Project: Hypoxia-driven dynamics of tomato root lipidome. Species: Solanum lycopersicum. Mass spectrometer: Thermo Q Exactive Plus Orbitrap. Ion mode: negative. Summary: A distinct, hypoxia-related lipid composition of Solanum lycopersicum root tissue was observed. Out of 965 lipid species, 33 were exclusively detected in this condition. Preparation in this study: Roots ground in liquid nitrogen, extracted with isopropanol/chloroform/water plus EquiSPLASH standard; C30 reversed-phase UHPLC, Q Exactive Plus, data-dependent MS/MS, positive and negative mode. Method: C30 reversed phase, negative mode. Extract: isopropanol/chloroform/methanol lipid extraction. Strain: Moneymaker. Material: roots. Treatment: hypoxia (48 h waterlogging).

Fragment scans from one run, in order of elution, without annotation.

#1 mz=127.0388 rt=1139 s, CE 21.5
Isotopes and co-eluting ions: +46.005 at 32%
63.0608 | 32
83.0487 | 100
127.0385 | 92

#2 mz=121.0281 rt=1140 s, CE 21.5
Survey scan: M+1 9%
71.0137 | 5
71.0179 | 10
94.0283 | 5
113.8521 | 3
121.0282 | 100

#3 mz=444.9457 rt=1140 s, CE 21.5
71.0484 | 100
171.0392 | 23
213.9763 | 22
255.2325 | 36
298.2602 | 25

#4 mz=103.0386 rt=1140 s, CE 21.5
57.0331 | 100
59.0489 | 19
100.9244 | 15
103.0386 | 29

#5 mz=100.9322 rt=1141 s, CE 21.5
70.9099 | 2
83.9292 | 1
100.9321 | 100

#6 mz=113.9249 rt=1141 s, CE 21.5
57.0329 | 2
68.9942 | 56
69.9976 | 54
97.9297 | 11
113.9249 | 100

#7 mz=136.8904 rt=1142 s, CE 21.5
93.0331 | 15
136.8905 | 100

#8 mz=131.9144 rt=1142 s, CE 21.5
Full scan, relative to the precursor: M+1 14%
99.9242 | 7
100.9321 | 6
115.9194 | 100

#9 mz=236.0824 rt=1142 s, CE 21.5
81.8843 | 9
91.9299 | 25
103.9188 | 18
135.9938 | 9
174.0087 | 28
176.0242 | 77
178.0397 | 100
203.9405 | 26
204.9404 | 21
236.0848 | 16

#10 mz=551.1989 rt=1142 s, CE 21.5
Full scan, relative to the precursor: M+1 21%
68.9942 | 9
70.0650 | 23
70.0691 | 5
112.9842 | 100

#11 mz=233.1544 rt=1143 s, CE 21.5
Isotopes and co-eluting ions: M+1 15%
70.9329 | 3
70.9372 | 1
70.9903 | 1
83.0485 | 2
91.0265 | 1
97.0646 | 1
159.0648 | 2
169.8224 | 1
172.0864 | 1
188.9416 | 2
200.9393 | 1
201.9402 | 2
233.1541 | 100

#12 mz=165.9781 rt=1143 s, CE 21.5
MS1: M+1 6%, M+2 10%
134.0057 | 1
165.9780 | 100

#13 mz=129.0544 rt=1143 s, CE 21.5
84.9371 | 33
85.0281 | 100
99.9244 | 97
101.0228 | 64
129.0542 | 31

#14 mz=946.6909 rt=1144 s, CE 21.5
80.9494 | 5
269.2487 | 14
279.2331 | 48
466.2917 | 4
728.5233 | 100

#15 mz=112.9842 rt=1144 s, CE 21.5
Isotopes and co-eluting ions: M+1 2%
68.9942 | 100
112.9842 | 11

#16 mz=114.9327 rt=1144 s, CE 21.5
68.9942 | 24
97.9299 | 15
99.9243 | 76
114.9327 | 100

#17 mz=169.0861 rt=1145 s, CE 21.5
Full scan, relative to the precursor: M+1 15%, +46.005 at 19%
68.9958 | 80
69.0000 | 13
71.0486 | 6
83.0488 | 5
97.0645 | 8
125.0593 | 10
125.0958 | 100
151.1711 | 4
169.0859 | 44

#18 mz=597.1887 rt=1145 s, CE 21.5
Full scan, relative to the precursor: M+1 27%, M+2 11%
70.9814 | 7
70.9856 | 9
100.9319 | 14
112.9841 | 12
115.9193 | 53
158.9744 | 100

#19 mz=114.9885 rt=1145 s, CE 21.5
68.9943 | 25
97.9298 | 14
99.9243 | 100

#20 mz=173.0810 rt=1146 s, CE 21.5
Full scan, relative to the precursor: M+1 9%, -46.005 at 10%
59.0123 | 5
88.8839 | 2
99.9242 | 8
111.0802 | 60
115.9192 | 6
116.9272 | 9
125.9274 | 3
129.0542 | 4
129.0906 | 6
129.8777 | 12
156.8938 | 3
173.0809 | 100

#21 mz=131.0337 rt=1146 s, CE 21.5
68.9551 | 93
68.9593 | 52
85.0642 | 10
87.0436 | 42
99.9244 | 34
102.0712 | 5
113.9249 | 100
120.0428 | 6
131.0336 | 19

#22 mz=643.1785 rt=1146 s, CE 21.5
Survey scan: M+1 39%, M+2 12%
100.9322 | 17
112.9843 | 6
115.9193 | 49
158.9744 | 100

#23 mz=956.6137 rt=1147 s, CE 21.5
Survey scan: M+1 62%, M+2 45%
100.9322 | 17
115.9193 | 45
158.9744 | 100

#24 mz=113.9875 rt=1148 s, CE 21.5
68.9943 | 100
69.9976 | 91
97.9299 | 24
113.9874 | 19

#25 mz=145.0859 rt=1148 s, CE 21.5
83.0487 | 4
100.9322 | 56
101.9324 | 6
115.9193 | 100
116.9193 | 10
116.9273 | 5

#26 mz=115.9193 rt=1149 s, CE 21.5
99.9243 | 11
115.9193 | 100

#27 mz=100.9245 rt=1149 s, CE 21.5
99.9243 | 36
100.9246 | 35
100.9321 | 100
100.9666 | 1

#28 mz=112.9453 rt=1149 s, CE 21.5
68.9942 | 100

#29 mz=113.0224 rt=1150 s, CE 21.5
68.9942 | 100

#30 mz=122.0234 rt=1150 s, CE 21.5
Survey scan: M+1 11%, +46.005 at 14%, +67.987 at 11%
50.0325 | 4
94.0284 | 35
95.0127 | 6
122.0235 | 100

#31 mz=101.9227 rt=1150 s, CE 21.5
99.9243 | 100
101.9226 | 74

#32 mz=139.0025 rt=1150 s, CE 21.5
68.0124 | 24
88.9449 | 21
95.0490 | 24
96.9587 | 38
111.0074 | 82
139.0032 | 100

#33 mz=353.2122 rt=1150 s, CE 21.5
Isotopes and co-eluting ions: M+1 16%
103.9893 | 3
325.8344 | 3
353.2120 | 100

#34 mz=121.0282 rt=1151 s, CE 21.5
71.0138 | 6
71.0180 | 7
94.0284 | 6
121.0281 | 100

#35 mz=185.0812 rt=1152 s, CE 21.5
70.9951 | 9
70.9992 | 12
73.8811 | 5
83.0484 | 5
85.0438 | 4
123.0800 | 8
125.0957 | 21
138.8887 | 6
139.8874 | 6
140.8987 | 53
141.0546 | 8
141.0908 | 63
141.9050 | 5
156.8939 | 100
167.0699 | 7
185.0807 | 51

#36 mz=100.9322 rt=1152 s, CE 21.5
70.9072 | 1
70.9115 | 1
100.9321 | 100

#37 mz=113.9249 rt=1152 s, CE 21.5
59.0486 | 4
68.9942 | 69
69.9976 | 61
97.9298 | 12
113.9249 | 100

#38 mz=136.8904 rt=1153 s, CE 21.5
51.9371 | 3
93.0331 | 25
136.8905 | 100

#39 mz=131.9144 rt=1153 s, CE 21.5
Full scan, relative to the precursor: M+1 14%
99.9245 | 6
100.9322 | 5
115.9193 | 100

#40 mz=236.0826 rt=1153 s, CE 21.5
67.0846 | 9
69.0801 | 10
91.9300 | 21
100.9798 | 10
103.9186 | 27
162.8925 | 11
174.0085 | 34
176.0242 | 94
178.0402 | 100
190.9277 | 10
197.1963 | 11
203.9001 | 16
203.9405 | 33
204.9393 | 18
236.0832 | 27
